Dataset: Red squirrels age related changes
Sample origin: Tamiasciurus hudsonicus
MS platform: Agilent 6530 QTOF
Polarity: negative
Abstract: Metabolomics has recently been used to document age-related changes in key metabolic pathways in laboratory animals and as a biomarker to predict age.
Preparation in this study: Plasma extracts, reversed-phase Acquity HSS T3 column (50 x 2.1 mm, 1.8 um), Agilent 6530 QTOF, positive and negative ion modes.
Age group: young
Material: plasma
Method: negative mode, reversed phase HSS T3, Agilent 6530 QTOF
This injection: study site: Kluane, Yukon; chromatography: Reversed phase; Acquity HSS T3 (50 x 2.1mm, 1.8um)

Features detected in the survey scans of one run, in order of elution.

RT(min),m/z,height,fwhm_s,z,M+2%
21.47,524.300,3.0e3,4,1,-
21.48,655.315,1.8e3,3,1,-
21.48,289.122,1.2e3,16,-,-
21.49,391.285,1.4e3,4,-,-
21.49,633.396,1.3e3,4,1,-
21.50,132.941,1.2e3,4,-,-
21.50,378.263,1.2e3,4,-,-
21.51,165.894,1.2e3,17,-,-
21.52,319.226,1.6e3,7,1,-
21.53,637.361,2.7e3,4,1,-
21.53,451.306,2.5e3,6,-,-
21.53,283.228,1.6e3,8,-,-
21.53,387.238,1.4e3,4,-,-
21.53,605.367,1.2e3,3,-,-
21.54,299.222,3.4e3,4,1,-
21.54,391.278,1.6e3,3,-,-
21.54,469.365,4.6e3,4,1,-
21.54,276.161,2.9e3,4,-,-
21.55,134.865,1.4e3,4,-,-
21.56,775.390,4.8e3,7,1,-
21.56,410.195,2.7e3,7,2,-
21.56,461.274,1.7e3,4,1,-
21.57,269.212,5.3e3,4,1,-
21.59,243.197,3.3e3,2,-,-
21.59,331.206,7.3e3,4,1,-
21.59,353.188,3.3e3,3,-,-
21.59,477.322,2.7e3,4,1,-
21.59,431.205,2.4e3,4,-,-
21.59,467.296,1.7e3,4,1,-
21.59,465.271,1.7e3,7,-,-
21.59,420.095,1.6e3,4,-,-
21.59,414.129,1.4e3,5,-,-
21.59,355.192,1.2e3,4,-,-
21.59,378.151,1.2e3,4,-,-
21.59,425.183,1.2e3,7,-,-
21.61,489.355,1.7e3,3,-,-
21.61,382.201,1.2e3,5,2,-
21.63,173.926,2.2e3,35,-,-
21.63,555.424,1.6e3,4,-,-
21.63,378.266,1.5e3,5,-,-
21.64,165.893,1.3e3,6,-,-
21.64,580.287,3.9e3,4,1,-
21.64,648.273,1.2e3,4,-,-
21.64,584.234,1.2e3,3,1,-
21.65,570.260,1.5e3,3,-,-
21.65,455.248,1.3e3,7,-,-
21.66,484.305,2.7e3,4,-,-
21.66,129.937,2.0e3,35,-,-
21.66,525.339,1.8e3,3,1,-
21.66,353.189,1.8e3,5,1,-
21.67,475.291,2.7e3,4,1,-
21.67,136.891,2.0e3,33,-,-
21.68,586.314,1.2e3,4,-,-
21.69,293.212,6.1e3,3,1,-
21.69,317.213,2.5e3,5,1,-
21.69,339.215,1.2e3,2,-,-
21.70,375.239,7.1e3,4,-,-
21.70,552.287,5.8e3,4,1,40
21.70,431.279,3.7e3,5,1,-
21.70,295.381,1.4e3,8,-,-
21.71,313.234,3.4e3,5,1,-
21.71,630.303,3.1e3,5,-,-
21.71,334.212,2.5e3,2,-,-
21.71,395.166,2.1e3,4,-,-
21.71,401.197,1.6e3,2,-,-
21.71,828.539,1.4e3,3,1,-
21.72,269.211,4.6e3,4,1,-
21.72,359.222,4.2e3,4,1,13
21.72,277.145,2.7e3,3,1,-
21.72,578.261,1.4e3,3,-,-
21.72,115.921,1.2e3,18,-,-
21.73,481.283,2.8e3,4,-,-
21.73,528.289,1.7e3,8,-,-
21.74,535.326,1.2e3,4,-,-
21.75,401.232,2.6e3,3,1,-
21.75,223.170,1.3e3,4,-,-
21.76,378.269,2.3e3,7,-,-
21.76,242.946,1.6e3,3,-,-
21.76,140.987,1.2e3,19,-,-
21.77,539.319,2.4e3,6,-,-
21.77,681.387,2.2e3,5,1,-
21.78,321.213,1.3e3,2,-,-
21.80,510.355,2.9e3,3,-,-
21.80,437.289,1.3e3,4,-,-
21.81,315.197,4.3e3,3,1,-
21.81,617.474,1.5e3,3,1,-
21.81,692.280,1.5e3,3,1,-
21.81,500.324,1.4e3,3,-,-
21.82,623.381,1.6e3,4,-,-
21.82,469.314,1.2e3,5,-,-
21.82,699.387,1.2e3,5,-,-
21.83,377.190,3.6e3,3,-,-
21.83,433.219,3.6e3,8,1,-
21.83,380.169,3.0e3,5,-,-
21.83,519.403,3.0e3,4,-,-
21.83,587.348,1.9e3,3,-,-
21.83,436.202,1.8e3,5,-,-
21.83,423.191,1.6e3,5,-,-
21.83,697.370,1.3e3,5,-,-
21.84,387.217,6.7e3,3,-,-
21.84,586.316,6.5e3,3,-,-
21.84,300.098,4.9e3,5,-,-
21.84,446.228,4.3e3,4,-,-
21.84,450.265,4.2e3,3,-,-
21.84,551.294,3.9e3,2,-,-
21.84,325.119,3.2e3,4,-,-
21.84,557.439,3.0e3,3,1,-
21.84,550.302,2.7e3,4,-,-
21.84,102.956,2.4e3,193,-,-
21.84,705.457,2.2e3,3,-,-
21.84,295.159,2.1e3,2,-,-
21.84,110.976,2.0e3,95,-,-
21.84,358.060,1.9e3,3,-,-
21.84,402.149,1.9e3,3,-,-
21.84,309.172,1.9e3,6,-,-
21.84,773.449,1.8e3,3,1,-
21.84,393.106,1.7e3,3,-,-
21.84,279.163,1.7e3,12,-,-
21.84,343.231,1.6e3,3,-,-
21.84,625.302,1.6e3,2,-,-
21.84,327.042,1.5e3,5,-,-
21.84,485.302,1.4e3,5,-,-
21.84,337.071,1.4e3,4,-,-
21.84,349.198,1.4e3,4,-,-
21.84,372.124,1.3e3,3,-,-
21.84,481.292,1.3e3,5,-,-
21.84,215.032,1.2e3,24,-,-
21.84,329.128,6.2e3,4,1,-
21.84,403.136,4.4e3,4,-,-
21.84,501.277,4.1e3,3,-,-
21.84,283.229,3.7e3,4,-,-
21.84,325.115,3.3e3,5,-,-
21.84,356.062,3.2e3,3,-,-
21.84,360.016,2.8e3,3,-,-
21.84,362.010,2.7e3,3,-,-
21.84,117.929,2.7e3,33,-,-
21.84,643.488,2.6e3,4,-,-
21.84,347.103,2.6e3,4,-,-
21.84,132.940,2.5e3,20,-,-
21.84,248.961,2.4e3,36,-,-
21.84,655.439,2.4e3,3,-,-
21.84,637.465,2.0e3,2,-,-
21.84,369.234,1.9e3,7,-,-
21.84,179.056,1.9e3,15,-,-
21.84,480.285,1.8e3,3,-,-
21.84,487.305,1.6e3,7,-,-
21.84,366.091,1.5e3,2,-,-
21.84,198.931,1.4e3,5,-,-
21.84,558.323,1.3e3,3,-,-
21.84,531.442,1.3e3,4,-,-
21.84,547.292,1.2e3,3,-,-
21.84,327.114,1.2e3,4,-,-
21.85,784.476,2.7e3,3,-,-
21.85,567.343,1.9e3,4,-,-
21.85,314.121,1.9e3,4,-,-
21.85,392.194,1.8e3,3,-,-
21.85,498.269,1.6e3,4,-,-
21.85,836.543,1.5e3,3,-,-
21.85,215.034,1.4e3,6,-,-
21.85,578.324,1.2e3,3,-,-
21.86,331.224,5.3e3,6,-,-
21.86,328.100,4.5e3,6,-,-
21.86,502.293,3.5e3,4,-,-
21.86,419.164,2.9e3,3,1,-
21.86,58.997,2.1e3,3,-,-
21.86,723.421,2.0e3,4,1,-
21.86,556.321,1.8e3,5,-,-
21.86,896.559,1.6e3,3,-,-
21.86,497.180,1.5e3,2,-,-
21.86,583.363,1.4e3,2,-,-
21.86,688.263,1.3e3,4,-,-
21.86,812.539,1.3e3,3,-,-
21.87,620.277,4.3e3,3,-,-
21.87,634.246,3.9e3,4,1,-
21.87,284.224,2.7e3,3,-,-
21.87,648.261,2.7e3,3,1,-
21.88,429.299,5.0e3,3,1,-
21.88,243.196,4.8e3,3,-,-
21.88,285.242,3.5e3,5,-,-
21.88,516.289,2.1e3,4,-,-
21.88,882.548,2.0e3,3,-,-
21.88,279.230,1.9e3,7,-,-
21.88,455.246,1.7e3,7,-,-
21.88,595.293,1.4e3,9,-,-
21.89,449.152,2.7e3,3,1,-
21.89,343.085,2.5e3,4,-,-
21.89,610.250,1.4e3,7,-,-
21.89,332.229,1.2e3,7,-,-
21.89,739.412,3.2e3,3,1,21
21.89,858.522,2.2e3,4,-,-
21.89,962.505,1.5e3,2,-,-
21.89,761.402,1.4e3,2,-,-
21.89,731.416,1.2e3,2,-,-
21.89,807.508,1.2e3,4,1,-
21.89,952.475,1.2e3,4,-,-
21.90,269.212,1.9e3,4,1,-
21.90,532.136,1.8e3,4,-,-
21.91,199.805,6.3e3,2,-,-
21.91,475.133,5.7e3,3,1,-
21.91,845.376,4.2e3,4,1,-
21.91,852.469,3.6e3,4,-,-
21.91,675.362,3.3e3,3,1,-
21.91,503.075,2.9e3,4,-,-
21.91,440.197,2.7e3,3,-,-
21.91,305.180,1.4e3,4,-,-
21.92,838.335,5.6e3,3,1,-
21.92,153.868,4.1e3,3,-,-
21.92,134.893,4.0e3,109,-,-
21.92,882.278,3.9e3,2,-,-
21.92,494.109,3.9e3,3,-,-
21.92,417.173,3.7e3,4,-,-
21.92,357.262,3.0e3,3,-,-
21.92,155.866,2.8e3,3,-,-
21.92,534.095,2.8e3,4,-,-
21.92,525.129,2.1e3,4,1,-
21.92,305.182,1.5e3,5,-,-
21.92,857.336,1.4e3,3,-,-
21.92,489.190,1.4e3,3,-,-
21.92,512.096,1.3e3,3,-,-
21.92,849.313,1.3e3,3,-,-
21.92,834.351,1.1e3,2,-,-
21.93,513.175,5.6e3,5,-,-
21.93,531.134,4.4e3,5,-,-
21.93,507.151,4.1e3,5,-,-
21.93,835.350,3.6e3,4,1,58
21.93,505.076,3.4e3,2,-,-
21.93,517.116,2.9e3,5,1,-
21.93,536.086,2.5e3,3,1,-
21.93,450.264,2.0e3,4,-,-
21.93,525.135,1.8e3,5,1,63
21.93,765.412,1.6e3,4,-,-
21.93,764.345,1.3e3,3,-,-
21.93,522.123,1.2e3,3,-,-
21.94,697.429,5.9e3,4,1,-
21.94,506.129,3.8e3,5,-,-
21.94,727.446,3.5e3,3,1,-
21.94,790.559,2.1e3,6,-,-
21.94,422.110,2.1e3,6,-,-
21.94,424.109,1.5e3,5,-,-
21.94,462.178,1.5e3,5,-,-
21.94,913.365,1.3e3,3,1,-
21.94,938.505,1.1e3,5,1,-
21.94,528.288,5.9e3,7,1,46
21.94,271.227,5.4e3,4,1,-
21.94,581.163,2.2e3,6,1,-
21.94,355.204,2.1e3,4,-,-
21.94,619.291,2.1e3,15,1,-
21.94,397.170,2.0e3,3,-,-
21.94,305.248,1.9e3,6,-,-
21.94,749.424,1.5e3,3,-,-
21.94,575.149,1.3e3,5,-,-
21.94,387.155,1.2e3,4,-,-
21.95,371.224,2.0e3,3,-,-
21.95,401.252,2.0e3,5,-,-
21.95,476.305,1.8e3,3,-,-
21.95,319.224,1.8e3,4,-,-
21.96,429.300,4.9e3,3,1,66
21.96,369.214,3.4e3,3,1,-
21.96,606.303,2.3e3,5,1,-
21.96,433.292,2.1e3,6,1,-
21.96,467.306,1.6e3,3,-,-
21.96,401.256,1.5e3,4,-,-
21.96,478.296,1.2e3,3,-,-
21.97,540.323,2.7e3,8,-,-
21.97,102.953,1.8e3,5,-,-
21.97,465.292,1.5e3,3,-,-
21.98,487.306,3.4e3,4,1,-
21.98,479.334,2.2e3,4,-,-
21.98,498.320,1.4e3,3,-,-
21.99,331.211,1.6e3,6,-,-
21.99,321.239,1.5e3,5,-,-
21.99,816.575,4.8e3,3,1,-
21.99,896.534,4.6e3,4,1,23
21.99,690.279,2.6e3,4,-,-
21.99,768.293,2.0e3,4,1,-
21.99,758.264,1.4e3,4,-,-
21.99,449.295,1.2e3,7,-,-
22.00,650.277,6.4e3,4,1,-
22.00,700.308,6.4e3,4,1,-
22.00,619.419,4.3e3,4,1,-
22.00,694.288,3.6e3,3,1,-
22.00,762.278,1.3e3,4,-,-
22.01,636.262,7.0e3,4,1,15
22.01,504.310,6.1e3,3,1,-
22.01,163.897,3.1e3,11,-,-
22.01,134.864,1.8e3,5,-,-
22.01,712.262,1.5e3,4,1,-
22.02,836.546,1.9e3,4,-,-
22.02,635.415,1.6e3,3,-,-
22.02,257.204,1.4e3,5,-,-
22.02,363.222,1.4e3,2,-,-
22.02,592.329,1.3e3,2,-,-
22.03,995.610,5.9e3,3,1,25
22.03,361.238,3.4e3,5,1,-
22.03,132.868,1.9e3,9,-,-
22.03,385.216,1.8e3,4,-,-
22.03,161.046,1.5e3,6,-,-
22.03,899.582,1.3e3,3,-,-
22.03,860.542,1.2e3,3,-,-
22.04,119.036,7.0e3,7,1,-
22.04,314.119,6.9e3,3,-,-
22.04,544.266,5.6e3,3,-,-
22.04,378.270,5.4e3,7,-,-
22.04,173.926,5.1e3,6,-,-
22.04,594.304,4.2e3,4,1,20
22.04,337.237,3.4e3,3,-,-
22.04,674.274,3.1e3,3,1,-
22.04,660.261,3.0e3,4,1,-
22.04,724.305,2.8e3,3,1,-
22.04,285.117,2.5e3,3,-,-
22.04,283.230,2.4e3,5,-,-
22.04,957.595,2.3e3,3,1,-
22.04,179.056,2.1e3,9,-,-
22.04,368.246,2.0e3,5,-,-
22.04,279.231,1.9e3,4,-,-
22.04,466.306,1.9e3,4,-,-
22.04,215.032,1.7e3,10,-,-
22.04,598.246,1.6e3,4,-,-
22.04,519.295,1.6e3,3,-,-
22.04,217.952,1.5e3,3,-,-
22.04,118.926,1.5e3,7,-,-
22.04,718.288,1.4e3,4,-,-
22.04,534.239,1.4e3,3,-,-
22.04,207.052,1.4e3,8,-,-
22.04,393.282,1.3e3,6,-,-
22.04,225.061,1.3e3,7,-,-
22.04,487.323,1.3e3,5,-,-
22.04,387.227,1.3e3,4,-,-
22.04,115.921,1.3e3,9,-,-
22.04,165.895,1.2e3,10,-,-
22.04,155.003,1.2e3,6,-,-
22.04,381.260,6.9e3,6,1,-
22.04,131.944,5.6e3,7,-,-
22.04,129.936,4.3e3,6,-,-
22.04,602.302,3.5e3,3,-,-
22.04,646.290,2.9e3,4,1,51
22.04,132.940,2.3e3,7,-,-
22.04,98.939,1.9e3,11,-,-
22.04,887.557,1.7e3,18,-,-
22.04,662.286,1.7e3,4,-,-
22.04,467.314,1.7e3,6,-,-
22.04,325.234,1.5e3,4,-,-
22.04,131.047,1.5e3,13,-,-
22.04,197.022,1.3e3,5,-,-
22.04,192.928,1.2e3,11,-,-
22.04,576.207,1.2e3,5,-,-
22.04,263.165,1.2e3,4,-,-
22.04,593.362,1.2e3,5,-,-
22.05,460.364,7.4e3,3,1,-
22.05,450.335,5.8e3,3,-,-
22.05,128.949,2.7e3,7,-,-
22.05,452.334,2.0e3,3,-,-
22.05,498.317,1.7e3,4,-,-
22.05,981.592,1.3e3,3,-,-
22.05,343.284,1.3e3,8,-,-
22.05,864.559,1.3e3,10,-,-
22.06,568.269,5.2e3,3,1,-
22.06,119.908,2.3e3,10,-,-
22.06,438.263,1.6e3,4,-,-
22.06,600.206,1.6e3,3,-,-
22.07,558.239,2.1e3,2,-,-
22.07,583.319,1.5e3,5,-,-
22.08,174.955,5.0e3,11,-,-
22.08,552.328,3.3e3,4,1,-
22.08,309.174,2.7e3,11,1,-
22.08,407.288,2.4e3,2,-,-
22.08,180.973,1.8e3,10,-,-
22.08,697.366,1.6e3,8,-,-
22.08,102.949,1.6e3,3,-,-
22.08,242.944,1.4e3,5,-,-
22.09,389.161,2.6e3,3,-,-
22.09,469.315,2.5e3,4,-,-
22.09,248.961,2.4e3,11,-,-
22.09,136.892,1.9e3,24,-,-
22.09,335.221,5.9e3,2,-,-
22.09,279.164,3.2e3,7,-,-
22.09,321.334,1.5e3,4,-,-
22.09,575.358,1.3e3,4,-,-
22.10,886.554,4.4e3,18,-,-
22.10,690.284,1.2e3,5,-,-
22.11,622.293,6.2e3,2,1,-
22.11,700.307,5.8e3,3,-,-
22.11,269.213,3.5e3,3,-,-
22.11,832.569,3.0e3,2,-,-
22.11,426.173,1.8e3,3,-,-
22.11,768.293,1.6e3,3,-,-
22.11,435.309,1.2e3,10,-,-
22.12,636.262,6.0e3,5,1,-
22.12,349.238,3.8e3,4,-,-
22.12,466.297,3.3e3,3,-,-
22.12,433.238,3.1e3,3,1,-
22.12,213.185,2.7e3,3,-,-
22.12,790.526,2.6e3,3,1,-
22.12,694.290,2.3e3,3,-,-
22.12,621.366,1.9e3,4,-,-
22.12,445.181,1.7e3,3,-,-
22.12,712.263,1.4e3,3,-,-
22.12,281.173,1.4e3,2,-,-
22.13,816.576,4.6e3,4,1,-
22.13,405.194,1.9e3,3,-,-
